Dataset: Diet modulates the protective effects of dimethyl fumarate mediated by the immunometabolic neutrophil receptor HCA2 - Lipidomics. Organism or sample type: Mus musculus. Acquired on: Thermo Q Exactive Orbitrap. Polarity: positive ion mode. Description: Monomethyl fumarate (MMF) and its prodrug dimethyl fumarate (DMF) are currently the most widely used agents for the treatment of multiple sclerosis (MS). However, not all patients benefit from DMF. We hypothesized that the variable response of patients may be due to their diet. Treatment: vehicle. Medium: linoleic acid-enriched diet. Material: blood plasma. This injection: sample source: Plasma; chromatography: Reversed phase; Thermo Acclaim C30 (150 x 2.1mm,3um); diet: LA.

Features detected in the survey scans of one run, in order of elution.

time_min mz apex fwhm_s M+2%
14.03 1197.798 3.0e5 11 -
14.03 691.531 2.5e5 11 -
14.03 944.712 2.4e5 11 -
14.03 1466.188 2.3e5 11 -
14.08 662.573 4.9e6 14 12
14.08 780.592 2.9e6 14 11
14.08 776.618 2.7e6 21 13
14.08 627.536 2.0e6 14 11
14.08 830.607 1.3e6 14 -
14.08 1010.723 1.2e6 11 -
14.08 645.547 1.1e6 14 -
14.08 1312.068 1.1e6 9 -
14.08 805.681 1.0e6 14 -
14.08 693.544 8.5e5 20 14
14.08 896.651 6.4e5 23 17
14.08 1455.138 5.0e5 14 48
14.08 798.602 4.3e5 23 -
14.08 339.290 4.1e5 14 -
14.08 591.572 3.7e5 17 -
14.08 533.457 2.9e5 11 -
14.08 690.605 2.6e5 11 -
14.08 891.669 2.3e5 20 -
14.08 1502.934 2.2e5 11 -
14.08 1032.706 2.1e5 11 -
14.12 824.654 7.4e6 20 10
14.12 874.669 3.2e6 20 18
14.12 829.681 1.7e6 17 -
14.12 683.502 1.3e6 14 16
14.12 802.573 5.4e5 22 -
14.12 688.588 2.5e5 22 -
14.17 754.576 3.1e6 12 -
14.17 656.620 1.4e6 15 -
14.17 776.561 6.1e5 15 -
14.17 819.677 5.0e5 12 -
14.17 638.609 4.8e5 15 -
14.17 768.592 4.7e5 18 -
14.17 798.542 4.3e5 15 23
14.17 1267.826 3.2e5 26 -
14.17 1469.154 3.2e5 12 51
14.22 773.655 8.2e6 24 13
14.22 798.639 7.7e6 19 -
14.22 864.648 3.7e6 16 -
14.22 795.637 2.0e6 22 -
14.22 820.620 1.5e6 17 -
14.22 886.632 5.9e5 16 -
14.22 506.530 5.2e5 14 -
14.22 809.679 2.5e5 14 -
14.22 786.635 2.3e5 24 -
14.22 888.607 2.1e5 19 -
14.22 1134.790 2.0e5 11 -
14.28 824.615 9.4e6 16 -
14.28 862.630 5.9e6 16 -
14.28 804.592 3.9e6 18 -
14.28 892.602 2.8e6 19 13
14.28 772.622 1.7e6 30 -
14.28 930.618 1.5e6 19 17
14.28 826.572 9.5e5 24 -
14.28 960.590 6.6e5 21 -
14.28 848.552 4.9e5 16 44
14.28 909.592 4.2e5 19 -
14.28 1028.579 3.9e5 21 -
14.28 794.606 3.5e5 33 -
14.28 998.607 3.2e5 21 27
14.28 847.669 3.0e5 13 -
14.28 1096.565 2.9e5 19 -
14.28 916.543 2.6e5 10 -
14.28 882.572 2.2e5 21 -
14.32 848.653 1.1e7 22 -
14.32 866.664 5.1e6 25 18
14.32 870.635 2.0e6 16 -
14.32 825.687 9.8e5 16 19
14.32 888.646 8.5e5 16 -
14.32 878.663 4.6e5 18 13
14.32 802.556 3.7e5 16 -
14.32 938.623 2.9e5 22 -
14.32 1171.783 2.8e5 13 -
14.32 884.574 2.8e5 16 -
14.32 956.635 2.3e5 18 -
14.32 857.638 2.2e5 22 -
14.36 818.646 3.2e6 15 16
14.36 705.565 8.3e5 9 -
14.36 968.711 4.8e5 12 -
14.36 655.528 3.0e5 13 -
14.36 875.266 2.7e5 9 -
14.36 815.215 2.2e5 9 -
14.36 816.216 2.0e5 9 -
14.39 778.656 9.7e5 15 15
14.39 796.669 7.3e5 15 -
14.39 616.603 4.9e5 15 -
14.39 768.627 3.5e5 28 -
14.39 873.267 3.2e5 12 -
14.39 844.618 2.8e5 30 -
14.39 918.662 2.3e5 9 -
14.43 828.693 2.9e6 13 14
14.43 666.640 2.6e6 13 12
14.43 936.705 1.4e6 13 19
14.43 648.628 6.3e5 13 -
14.43 1181.826 5.3e5 13 -
14.43 1203.807 4.2e5 13 -
14.43 900.684 2.8e5 22 -
14.43 1198.852 2.1e5 9 -
14.48 1078.974 1.0e7 11 29
14.48 531.477 8.9e6 15 -
14.48 569.433 8.9e6 15 9
14.48 782.606 5.1e6 15 11
14.48 1083.929 4.5e6 11 34
14.48 822.638 3.4e6 22 -
14.48 576.535 2.2e6 20 -
14.48 641.587 1.7e6 19 8
14.48 832.621 8.4e5 15 -
14.48 535.472 8.4e5 15 -
14.48 492.441 6.8e5 15 -
14.48 685.551 5.3e5 110 -
14.48 1099.903 4.7e5 11 -
14.48 894.557 3.2e5 11 -
14.48 712.488 2.2e5 54 -
14.54 591.495 8.6e6 13 -
14.54 1121.965 1.4e6 13 -
14.54 548.539 9.0e5 11 -
14.54 479.409 5.7e5 15 -
14.54 704.558 2.6e5 13 -
14.54 383.331 2.1e5 74 -
14.58 748.621 7.6e6 27 13
14.58 756.590 4.6e6 13 -
14.58 821.650 4.0e6 22 -
14.58 1147.982 3.2e6 13 -
14.58 640.622 1.8e6 12 -
14.58 792.631 1.7e6 15 -
14.58 1008.702 1.3e6 12 29
14.58 615.570 1.3e6 13 -
14.58 778.572 9.4e5 13 -
14.58 752.639 9.3e5 18 15
14.58 770.603 8.1e5 30 -
14.58 770.647 7.1e5 29 -
14.58 800.554 5.6e5 13 -
14.58 622.612 5.0e5 12 -
14.58 890.641 4.5e5 15 -
14.58 798.600 4.0e5 13 -
14.58 957.626 3.9e5 18 -
14.58 1025.614 2.8e5 16 -
14.58 590.586 2.8e5 13 -
14.58 430.375 2.4e5 18 -
14.58 838.591 2.0e5 18 -
14.64 612.556 1.3e7 12 9
14.64 1238.049 8.1e6 10 -
14.64 1212.034 6.8e6 12 32
14.64 730.574 4.7e6 18 -
14.64 667.526 3.0e6 12 -
14.64 659.500 1.5e6 12 -
14.64 313.273 1.2e6 15 -
14.64 662.571 1.2e6 12 -
14.64 752.556 1.1e6 15 -
14.64 685.498 9.8e5 12 -
14.64 627.534 5.6e5 12 -
14.64 774.540 5.4e5 12 -
14.64 595.528 3.8e5 12 -
14.64 589.555 3.5e5 15 -
14.69 806.604 9.1e6 12 -
14.69 339.288 4.5e6 15 -
14.69 1264.063 2.7e6 12 -
14.69 828.587 1.9e6 12 -
14.69 665.585 1.3e6 12 -
14.69 794.642 1.2e6 39 -
14.69 972.733 1.2e6 12 -
14.69 711.514 9.3e5 12 -
14.69 621.545 8.9e5 12 -
14.69 702.494 7.4e5 12 -
14.69 850.569 7.3e5 12 -
14.69 994.714 6.9e5 12 -
14.69 719.557 6.1e5 12 -
14.69 864.605 4.0e5 15 -
14.69 1161.011 3.9e5 12 -
14.69 809.619 2.8e5 18 -
14.78 780.589 8.9e6 16 -
14.78 796.618 4.0e6 19 -
14.78 828.645 3.8e6 36 21
14.78 872.649 3.1e6 15 -
14.78 971.640 2.9e6 24 -
14.78 1039.628 1.9e6 15 -
14.78 862.628 1.7e6 24 -
14.78 854.660 1.3e6 30 -
14.78 916.678 1.2e6 12 -
14.78 802.574 1.2e6 10 -
14.78 850.631 7.6e5 23 -
14.78 985.657 5.8e5 24 -
14.84 1446.182 7.9e6 15 47
14.84 846.632 6.3e6 18 -
14.84 1275.997 5.8e6 15 -
14.84 1637.334 3.3e6 15 -
14.84 1594.269 2.7e6 11 -
14.84 835.600 1.8e6 21 -
14.84 920.643 1.2e6 27 -
14.84 917.670 1.1e6 21 -
14.84 718.609 8.7e5 18 -
14.84 1284.497 8.1e5 15 -
14.84 1272.486 8.0e5 18 -
14.84 904.154 6.3e5 18 -
14.84 897.636 5.9e5 18 -
14.84 617.584 4.1e5 22 -
14.90 1648.844 1.0e7 15 -
14.90 962.719 7.2e6 20 -
14.90 851.637 4.4e6 24 25
14.90 1682.836 4.4e6 15 -
14.90 1716.329 4.3e6 15 -
14.90 467.409 4.3e6 11 -
14.90 1578.123 3.1e6 11 -
14.90 1310.493 3.1e6 15 -
14.90 776.591 2.9e6 15 -
14.90 876.682 2.9e6 21 -
14.90 836.165 2.3e6 18 -
14.90 1310.995 2.2e6 15 -
14.90 795.675 2.0e6 15 -
14.90 1684.341 1.9e6 15 -
14.90 744.626 1.8e6 24 -
14.90 1548.267 1.6e6 15 -
14.90 1659.311 1.6e6 15 -
14.90 1141.426 1.2e6 15 -
14.90 383.314 1.2e6 15 -
14.90 1309.988 1.1e6 15 -
14.90 1271.985 1.1e6 18 -
14.90 1547.268 1.1e6 15 -
14.90 1662.325 9.8e5 11 -
14.90 870.162 9.4e5 15 -
14.90 758.604 8.8e5 18 -
14.90 872.731 8.6e5 15 -
14.90 1343.988 5.7e5 15 -
14.90 256.300 3.9e5 325 -
14.96 1506.900 9.2e6 15 42
14.96 732.589 4.6e6 18 13
14.96 1653.313 2.8e6 14 -
14.96 1631.332 2.1e6 11 -
14.96 591.571 1.9e6 24 -
14.96 1545.263 1.4e6 15 -
14.96 1635.324 1.2e6 15 -
14.96 1466.908 9.2e5 15 -
14.96 1482.215 8.7e5 21 -
14.96 782.648 7.4e5 14 -
15.03 654.567 3.2e6 27 -
15.03 585.429 2.7e6 14 -
15.03 431.388 2.0e6 14 -
15.03 972.644 1.4e6 24 -
15.03 808.622 1.3e6 25 -
15.03 429.372 1.3e6 42 -
15.03 1603.307 1.1e6 25 47
15.03 639.438 1.1e6 11 -
15.03 667.603 3.7e5 20 -
15.09 812.615 1.2e7 20 -
15.09 842.662 8.9e6 24 17
15.09 1622.331 3.4e6 13 -
15.09 906.617 3.1e6 26 -
15.09 1625.287 2.1e6 21 -
15.09 864.645 1.7e6 24 -
15.09 1601.362 1.1e6 10 -
15.09 890.663 9.1e5 17 -
15.09 1281.840 8.0e5 21 -
15.09 1107.617 7.9e5 30 -
15.09 1264.482 5.6e5 14 -
15.09 1690.322 5.5e5 21 -
15.09 576.571 5.4e5 13 -
15.09 854.605 5.2e5 23 -
15.09 1607.280 5.0e5 10 -
15.09 824.137 2.9e5 13 -
15.14 877.639 6.2e6 16 12
15.14 827.669 2.7e6 36 -
15.14 1597.321 2.4e6 10 -
15.14 756.591 2.1e6 16 -
15.14 880.602 1.6e6 13 -
15.14 616.564 1.2e6 13 -
15.14 819.695 1.1e6 16 -
15.14 825.622 9.3e5 13 -
15.14 894.630 9.0e5 20 -
15.14 1599.268 8.3e5 17 -
15.14 750.576 6.2e5 16 -
15.14 771.641 5.9e5 10 -
15.14 974.607 4.8e5 27 -
15.14 867.611 4.7e5 13 -
15.14 962.615 4.2e5 10 -
15.14 1460.169 3.7e5 16 -
15.14 932.635 3.7e5 10 -
15.14 769.657 3.6e5 13 -
15.14 778.574 3.2e5 15 -
15.14 935.594 3.2e5 19 -
15.14 781.557 3.1e5 38 -
15.14 1027.628 3.0e5 13 -
15.14 643.601 2.9e5 15 -
15.14 923.605 2.8e5 25 -
15.19 782.608 7.1e6 15 12
15.19 643.527 1.9e6 23 -
15.19 641.587 1.6e6 15 -
15.19 945.627 1.5e6 13 -
15.19 804.588 1.4e6 12 -
15.19 670.635 9.4e5 12 -
15.19 1013.613 8.7e5 15 -
15.19 826.569 7.6e5 9 -
15.19 855.667 6.7e5 52 -
15.19 1081.601 5.4e5 15 -
15.19 1569.264 5.0e5 20 -
15.19 787.731 4.8e5 15 -
15.19 1149.593 3.1e5 12 -
15.19 894.559 2.5e5 18 -
15.19 1459.160 2.5e5 13 -
15.25 800.653 9.5e6 22 10
15.25 1619.328 5.6e6 9 60
15.25 659.523 3.8e6 26 11
15.25 1645.346 3.7e6 13 43
15.25 646.613 9.2e5 13 -
15.25 1469.198 7.0e5 13 -
15.25 1012.737 6.6e5 9 -
15.25 1632.305 6.1e5 12 -
15.25 836.616 4.6e5 27 -
15.25 1658.314 3.5e5 16 -
15.25 652.625 2.9e5 12 -
15.25 675.496 2.7e5 15 -
15.25 782.686 2.2e5 24 -
15.30 1642.340 6.5e6 13 -
15.30 669.543 4.8e6 13 14
15.30 892.680 4.2e6 18 17
15.30 680.584 3.4e6 15 13
15.30 668.596 3.0e6 13 -
15.30 1648.302 3.0e6 13 67
15.30 839.698 2.6e6 18 15
15.30 612.608 2.4e6 13 -
15.30 628.604 1.7e6 13 -
15.30 664.588 1.6e6 13 12
15.30 900.652 1.3e6 13 -
15.30 914.663 8.5e5 16 -
15.30 648.629 8.2e5 13 -
15.30 988.737 7.1e5 17 -
15.30 861.684 6.0e5 21 -
15.30 1036.626 5.8e5 13 -
15.30 890.623 4.5e5 15 -
15.30 1479.213 4.4e5 9 -
15.30 1486.181 4.0e5 13 -
15.30 708.615 3.8e5 11 -
15.30 1042.594 2.8e5 24 -
15.30 339.289 2.7e5 19 -
15.34 685.539 5.7e6 15 11
15.34 519.441 7.2e5 11 -
15.34 1217.824 5.3e5 8 -
15.34 701.513 5.0e5 11 -
15.34 774.602 4.7e5 14 -
15.34 1196.848 3.6e5 11 -
15.40 996.744 1.3e6 14 -
15.44 529.462 4.0e6 14 7
15.44 671.524 2.8e6 11 -
15.44 666.568 1.7e6 11 -
15.44 569.455 1.1e6 8 -
15.44 545.457 7.0e5 11 -
15.44 473.400 5.7e5 11 -
15.44 694.599 5.4e5 8 -
15.44 546.463 4.3e5 11 -
15.44 920.711 3.6e5 14 -
15.44 850.572 2.5e5 11 -
15.48 784.668 1.2e7 11 14
15.48 604.604 6.3e6 11 10
15.48 758.608 2.6e6 14 10
15.48 1590.311 1.5e6 9 -
15.48 617.588 8.4e5 17 -
15.48 586.593 8.1e5 14 -
15.48 780.590 5.6e5 14 -
15.48 1593.319 5.5e5 11 -
15.48 874.633 5.2e5 11 -
15.48 992.709 3.9e5 12 -
15.48 602.588 3.5e5 11 -
15.48 1010.612 3.2e5 14 -
15.48 828.587 3.0e5 14 -
15.48 802.574 2.9e5 14 -
15.48 946.729 2.3e5 11 -
15.48 1487.944 2.2e5 11 -
15.48 1078.599 2.1e5 9 -
15.53 866.664 4.5e6 16 -
15.53 695.559 2.9e6 13 10
15.53 970.728 2.4e6 14 18
15.53 654.641 1.4e6 12 -
15.53 690.604 9.7e5 13 13
15.53 888.647 7.2e5 16 -
15.53 622.614 3.4e5 15 -
15.53 673.577 3.2e5 11 -
15.53 636.630 3.0e5 9 -
15.53 956.634 2.3e5 16 -
15.58 837.680 5.5e6 14 20
15.58 906.261 4.3e6 11 73
15.58 850.669 4.0e6 17 -
15.58 657.544 6.8e5 13 -
15.58 872.652 6.8e5 15 -
15.58 890.663 6.5e5 24 -
15.58 631.528 5.8e5 13 -
15.58 1107.619 4.7e5 17 -
15.58 813.766 3.4e5 17 -
15.58 864.687 3.1e5 22 -
15.58 562.520 2.5e5 8 -
15.58 1175.607 2.4e5 20 -
15.63 647.521 3.5e6 11 10
15.63 827.672 2.0e6 14 -
15.63 905.668 9.7e5 17 15
15.63 643.572 6.6e5 8 -
15.63 973.658 4.3e5 17 -
15.63 663.497 3.9e5 8 -
15.63 1041.644 2.7e5 17 -
15.63 900.686 2.5e5 30 -
